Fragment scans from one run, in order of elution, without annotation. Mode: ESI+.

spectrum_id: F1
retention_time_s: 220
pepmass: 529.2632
peaks:
- [255.0965, 1.00]
- [227.0994, 0.89]
- [283.0935, 0.25]
- [256.0999, 0.19]
- [228.1022, 0.16]
- [229.1359, 0.15]
- [130.0359, 0.08]
- [284.0960, 0.06]

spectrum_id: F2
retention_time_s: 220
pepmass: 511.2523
peaks:
- [227.0995, 1.00]
- [255.0967, 0.75]
- [228.1028, 0.17]
- [283.0936, 0.15]
- [268.0570, 0.15]
- [256.1001, 0.15]
- [130.0357, 0.14]
- [335.1399, 0.10]
- [267.0721, 0.09]
- [252.1332, 0.09]
- [229.1366, 0.09]
- [268.0923, 0.07]
- [70.0264, 0.06]
- [250.0450, 0.05]
- [252.0599, 0.05]
- [116.0398, 0.04]

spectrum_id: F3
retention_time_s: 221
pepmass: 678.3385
peaks:
- [325.1294, 1.00]
- [353.1261, 0.48]
- [183.1267, 0.48]
- [211.1244, 0.45]
- [326.1957, 0.20]
- [326.1324, 0.19]
- [258.0463, 0.19]
- [354.1288, 0.11]
- [229.1359, 0.10]
- [116.0396, 0.09]
- [450.1836, 0.09]
- [212.1270, 0.07]
- [184.1298, 0.06]
- [563.2711, 0.05]

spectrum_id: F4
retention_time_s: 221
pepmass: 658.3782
peaks:
- [245.0967, 1.00]
- [229.1363, 0.46]
- [583.3242, 0.30]
- [342.1715, 0.21]
- [455.2599, 0.19]
- [584.3250, 0.15]
- [211.1248, 0.15]
- [183.1268, 0.14]
- [120.0504, 0.14]
- [70.0261, 0.13]
- [246.1007, 0.12]
- [230.0957, 0.11]
- [326.1955, 0.10]
- [217.1143, 0.10]
- [227.0848, 0.10]
- [116.0393, 0.10]
- [344.1719, 0.10]
- [427.2651, 0.09]

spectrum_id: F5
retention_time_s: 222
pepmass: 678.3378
peaks:
- [325.1298, 1.00]
- [183.1267, 0.52]
- [211.1243, 0.47]
- [353.1261, 0.46]
- [326.1325, 0.20]
- [258.0468, 0.19]
- [326.1961, 0.18]
- [354.1291, 0.12]
- [116.0398, 0.10]
- [450.1840, 0.09]
- [229.1366, 0.08]
- [184.1306, 0.06]
- [212.1276, 0.06]
- [327.1989, 0.04]

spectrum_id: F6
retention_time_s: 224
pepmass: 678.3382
peaks:
- [325.1292, 1.00]
- [183.1266, 0.51]
- [353.1257, 0.50]
- [211.1240, 0.47]
- [326.1961, 0.21]
- [258.0464, 0.20]
- [326.1323, 0.20]
- [229.1362, 0.14]
- [116.0397, 0.11]
- [354.1284, 0.10]
- [450.1817, 0.09]
- [212.1280, 0.06]
- [184.1298, 0.06]
- [70.0262, 0.06]
- [240.0339, 0.05]
- [327.1983, 0.05]

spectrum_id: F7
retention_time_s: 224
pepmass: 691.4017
peaks:
- [344.1716, 1.00]
- [583.3229, 0.95]
- [227.0843, 0.61]
- [211.1246, 0.48]
- [455.2601, 0.42]
- [342.1712, 0.35]
- [584.3255, 0.34]
- [199.0867, 0.33]
- [326.1953, 0.32]
- [183.1268, 0.29]
- [229.1362, 0.28]
- [363.1939, 0.24]
- [250.1032, 0.22]
- [245.1057, 0.21]
- [229.1004, 0.19]
- [688.4058, 0.19]
- [70.0264, 0.19]
- [573.3393, 0.17]

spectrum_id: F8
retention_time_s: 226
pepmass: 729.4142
peaks:
- [229.1364, 1.00]
- [344.1716, 0.98]
- [583.3234, 0.87]
- [211.1248, 0.69]
- [326.1958, 0.58]
- [227.0843, 0.54]
- [116.0389, 0.35]
- [183.1261, 0.34]
- [374.1619, 0.34]
- [244.1119, 0.33]
- [402.1623, 0.31]
- [342.1705, 0.31]
- [455.2590, 0.30]
- [200.1183, 0.29]
- [245.0984, 0.28]
- [584.3236, 0.26]
- [230.0959, 0.24]
- [199.0867, 0.23]

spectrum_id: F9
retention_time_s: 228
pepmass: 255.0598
peaks:
- [181.0532, 1.00]
- [227.0629, 0.82]
- [209.0507, 0.48]
- [154.0394, 0.19]
- [182.0560, 0.13]
- [228.0656, 0.10]
- [182.0395, 0.07]
- [210.0541, 0.07]

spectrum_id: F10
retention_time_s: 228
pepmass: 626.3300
peaks:
- [273.1200, 1.00]
- [301.1168, 0.58]
- [183.1266, 0.54]
- [211.1242, 0.44]
- [274.1231, 0.17]
- [398.1749, 0.16]
- [326.1963, 0.15]
- [206.0358, 0.13]
- [302.1197, 0.11]
- [623.0322, 0.11]
- [116.0398, 0.09]
- [229.1367, 0.08]
- [184.1299, 0.06]
- [212.1275, 0.06]
- [399.1784, 0.05]
- [188.0232, 0.04]
- [70.0262, 0.04]

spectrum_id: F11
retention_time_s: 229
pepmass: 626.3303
peaks:
- [273.1201, 1.00]
- [301.1167, 0.54]
- [183.1266, 0.52]
- [211.1242, 0.39]
- [274.1234, 0.17]
- [398.1747, 0.15]
- [206.0361, 0.13]
- [326.1960, 0.12]
- [302.1199, 0.11]
- [116.0396, 0.09]
- [623.0322, 0.09]
- [229.1365, 0.08]
- [184.1298, 0.06]
- [212.1272, 0.05]
- [70.0263, 0.05]
- [188.0234, 0.05]

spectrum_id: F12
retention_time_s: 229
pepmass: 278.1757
peaks:
- [191.0638, 1.00]
- [233.1146, 0.76]
- [218.0901, 0.66]
- [117.0390, 0.58]
- [205.0803, 0.56]
- [105.0371, 0.53]
- [91.0192, 0.47]
- [155.0597, 0.38]
- [278.1759, 0.36]
- [203.0652, 0.36]
- [204.0722, 0.33]
- [179.0620, 0.32]
- [178.0545, 0.32]
- [192.0697, 0.26]
- [129.0409, 0.22]
- [193.0787, 0.17]
- [234.1180, 0.12]
- [219.0930, 0.12]

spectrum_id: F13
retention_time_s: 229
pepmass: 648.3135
peaks:
- [648.3131, 1.00]
- [551.2579, 0.21]
- [295.1037, 0.13]
- [229.1362, 0.12]
- [505.2507, 0.10]
- [438.1687, 0.08]
- [348.1791, 0.07]
- [552.2612, 0.07]
- [244.1120, 0.07]
- [645.3602, 0.05]
- [70.0262, 0.04]
- [116.0399, 0.03]
- [326.1955, 0.03]
- [323.0982, 0.03]
- [183.1258, 0.03]
- [211.1247, 0.03]
- [506.2530, 0.02]
- [215.1193, 0.02]

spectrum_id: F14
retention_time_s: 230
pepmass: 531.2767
peaks:
- [531.2767, 1.00]
- [229.1358, 0.52]
- [434.2203, 0.41]
- [280.1300, 0.36]
- [348.1795, 0.24]
- [155.0558, 0.18]
- [321.1298, 0.18]
- [70.0264, 0.16]
- [251.1196, 0.15]
- [116.0393, 0.14]
- [308.1266, 0.13]
- [110.0387, 0.11]
- [266.1140, 0.10]
- [435.2234, 0.10]
- [388.2129, 0.10]
- [227.0974, 0.10]
- [183.1257, 0.10]
- [127.0563, 0.09]

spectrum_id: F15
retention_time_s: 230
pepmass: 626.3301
peaks:
- [273.1198, 1.00]
- [183.1265, 0.52]
- [301.1165, 0.51]
- [211.1241, 0.37]
- [623.0316, 0.17]
- [274.1230, 0.17]
- [398.1744, 0.15]
- [206.0356, 0.14]
- [229.1360, 0.12]
- [326.1959, 0.11]
- [116.0395, 0.10]
- [302.1198, 0.09]
- [70.0262, 0.07]
- [184.1296, 0.06]
- [212.1278, 0.05]
- [188.0232, 0.05]
- [624.0325, 0.04]

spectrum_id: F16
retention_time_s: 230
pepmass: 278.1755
peaks:
- [191.0636, 1.00]
- [218.0896, 0.66]
- [233.1140, 0.64]
- [117.0391, 0.63]
- [205.0800, 0.53]
- [105.0373, 0.52]
- [91.0193, 0.48]
- [155.0595, 0.37]
- [179.0616, 0.35]
- [203.0646, 0.33]
- [204.0718, 0.31]
- [278.1752, 0.30]
- [178.0543, 0.29]
- [192.0693, 0.24]
- [129.0405, 0.22]
- [193.0783, 0.16]
- [115.0231, 0.14]
- [217.0817, 0.12]

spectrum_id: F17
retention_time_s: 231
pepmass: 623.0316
peaks:
- [273.1200, 1.00]
- [623.0315, 0.93]
- [301.1165, 0.88]
- [211.1242, 0.74]
- [183.1265, 0.60]
- [326.1959, 0.50]
- [540.0043, 0.49]
- [229.1363, 0.38]
- [398.1740, 0.38]
- [477.9860, 0.17]
- [116.0396, 0.15]
- [558.0168, 0.15]
- [274.1221, 0.12]
- [302.1201, 0.11]
- [282.1305, 0.08]
- [70.0263, 0.08]
- [399.1764, 0.08]
- [475.9886, 0.07]

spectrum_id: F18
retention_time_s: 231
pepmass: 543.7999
peaks:
- [229.1357, 1.00]
- [116.0396, 0.80]
- [233.1207, 0.26]
- [70.0264, 0.25]
- [296.0893, 0.24]
- [183.1259, 0.24]
- [261.1182, 0.23]
- [268.0930, 0.22]
- [358.1782, 0.20]
- [252.0596, 0.18]
- [278.0779, 0.16]
- [533.2459, 0.14]
- [230.1400, 0.14]
- [386.1774, 0.14]
- [505.2524, 0.13]
- [473.2707, 0.13]
- [211.1239, 0.13]
- [215.1208, 0.12]

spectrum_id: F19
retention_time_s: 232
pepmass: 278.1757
peaks:
- [191.0637, 1.00]
- [218.0886, 0.83]
- [117.0387, 0.69]
- [205.0797, 0.68]
- [233.1139, 0.65]
- [105.0372, 0.61]
- [155.0592, 0.50]
- [91.0191, 0.50]
- [179.0626, 0.42]
- [203.0647, 0.39]
- [178.0544, 0.37]
- [204.0718, 0.36]
- [278.1743, 0.30]
- [129.0410, 0.28]
- [192.0696, 0.24]
- [193.0787, 0.22]
- [115.0235, 0.17]
- [234.1176, 0.17]

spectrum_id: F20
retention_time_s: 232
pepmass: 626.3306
peaks:
- [623.0307, 1.00]
- [273.1196, 0.48]
- [183.1267, 0.30]
- [229.1360, 0.30]
- [211.1241, 0.25]
- [301.1156, 0.25]
- [624.0342, 0.21]
- [541.0070, 0.12]
- [230.0945, 0.11]
- [326.1953, 0.10]
- [70.0261, 0.09]
- [116.0390, 0.09]
- [274.1225, 0.09]
- [206.0358, 0.07]
- [398.1770, 0.07]
- [282.1327, 0.07]
- [302.1194, 0.06]
- [622.0293, 0.05]

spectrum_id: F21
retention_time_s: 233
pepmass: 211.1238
peaks:
- [211.1234, 1.00]
- [154.0471, 0.88]
- [138.0990, 0.61]
- [70.0252, 0.51]
- [98.0267, 0.46]
- [114.0605, 0.33]
- [183.1257, 0.31]
- [127.0554, 0.11]
- [155.1280, 0.11]
- [86.0606, 0.11]
- [166.0972, 0.10]
- [153.0388, 0.09]
- [123.0623, 0.09]
- [72.0066, 0.08]
- [134.9905, 0.08]
- [139.1037, 0.08]
- [167.0352, 0.08]
- [104.9795, 0.07]

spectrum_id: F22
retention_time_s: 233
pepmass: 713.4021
peaks:
- [229.1368, 1.00]
- [326.1957, 0.34]
- [275.0984, 0.34]
- [247.1025, 0.33]
- [713.4083, 0.22]
- [211.1241, 0.16]
- [183.1259, 0.16]
- [245.0973, 0.13]
- [244.1132, 0.12]
- [372.1569, 0.12]
- [227.0850, 0.12]
- [70.0261, 0.12]
- [344.1701, 0.11]
- [312.1693, 0.11]
- [365.2107, 0.11]
- [583.3226, 0.11]
- [230.0944, 0.11]
- [116.0393, 0.10]

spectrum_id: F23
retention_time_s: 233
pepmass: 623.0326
peaks:
- [540.0035, 1.00]
- [623.0323, 0.92]
- [477.9859, 0.38]
- [558.0146, 0.34]
- [393.9634, 0.24]
- [475.9893, 0.24]
- [455.9816, 0.19]
- [413.9692, 0.14]
- [415.9674, 0.14]
- [229.1366, 0.14]
- [331.9430, 0.13]
- [326.1956, 0.12]
- [541.0071, 0.10]
- [351.9500, 0.09]
- [289.9294, 0.08]
- [457.9785, 0.06]
- [70.0261, 0.06]
- [373.9563, 0.05]

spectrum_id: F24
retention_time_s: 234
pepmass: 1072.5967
peaks:
- [344.1708, 1.00]
- [583.3224, 0.41]
- [926.5039, 0.40]
- [1069.5583, 0.28]
- [1070.5602, 0.24]
- [823.4240, 0.20]
- [326.1972, 0.19]
- [245.0970, 0.17]
- [229.1351, 0.17]
- [227.0850, 0.16]
- [594.3147, 0.15]
- [345.1721, 0.15]
- [927.5088, 0.15]
- [584.3241, 0.13]
- [383.2189, 0.12]
- [244.1119, 0.09]
- [380.1736, 0.09]
- [824.4221, 0.08]

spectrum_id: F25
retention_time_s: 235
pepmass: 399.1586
peaks:
- [266.1134, 1.00]
- [185.0485, 0.28]
- [267.1166, 0.20]
- [213.0464, 0.17]
- [248.1015, 0.14]
- [167.0359, 0.12]
- [195.0337, 0.06]
- [186.0515, 0.04]

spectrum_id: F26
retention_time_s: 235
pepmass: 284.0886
peaks:
- [185.0486, 1.00]
- [167.0360, 0.87]
- [238.0799, 0.22]
- [213.0459, 0.19]
- [186.0513, 0.13]
- [168.0393, 0.11]
- [195.0333, 0.08]
- [140.0220, 0.07]

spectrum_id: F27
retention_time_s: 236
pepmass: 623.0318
peaks:
- [540.0037, 1.00]
- [623.0323, 0.96]
- [477.9852, 0.35]
- [558.0153, 0.32]
- [393.9628, 0.21]
- [475.9895, 0.20]
- [455.9824, 0.18]
- [415.9659, 0.13]
- [413.9711, 0.12]
- [331.9418, 0.11]
- [541.0076, 0.08]
- [351.9512, 0.08]
- [289.9294, 0.07]
- [229.1365, 0.07]
- [457.9796, 0.06]
- [269.9210, 0.05]
- [287.9335, 0.04]
- [290.9140, 0.04]

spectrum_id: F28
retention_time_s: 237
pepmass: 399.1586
peaks:
- [266.1132, 1.00]
- [185.0486, 0.32]
- [267.1167, 0.20]
- [213.0462, 0.19]
- [248.1011, 0.15]
- [167.0361, 0.12]
- [195.0335, 0.06]
- [186.0515, 0.05]

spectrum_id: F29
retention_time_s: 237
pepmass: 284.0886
peaks:
- [185.0486, 1.00]
- [167.0358, 0.95]
- [238.0795, 0.26]
- [213.0456, 0.24]
- [186.0520, 0.13]
- [168.0391, 0.10]
- [195.0337, 0.08]
- [140.0213, 0.07]

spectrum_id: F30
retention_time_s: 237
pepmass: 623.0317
peaks:
- [540.0040, 1.00]
- [623.0321, 0.99]
- [477.9851, 0.38]
- [273.1193, 0.34]
- [558.0140, 0.32]
- [183.1265, 0.28]
- [211.1242, 0.23]
- [393.9630, 0.23]
- [301.1168, 0.23]
- [475.9898, 0.21]
- [455.9829, 0.19]
- [413.9702, 0.14]
- [415.9658, 0.12]
- [331.9424, 0.12]
- [541.0048, 0.09]
- [398.1750, 0.09]
- [229.1364, 0.09]
- [326.1960, 0.09]

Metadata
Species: Micrococcus sp.
Instrument: impact HD
Study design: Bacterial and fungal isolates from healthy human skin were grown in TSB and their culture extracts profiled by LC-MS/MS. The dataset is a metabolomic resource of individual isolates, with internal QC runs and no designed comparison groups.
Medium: TSB
Extract: SPE HLB, 100% MeOH elution
Material: culture extract of skin isolate
Setting: human skin isolate
Data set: Human Skin Microbiome Isolates
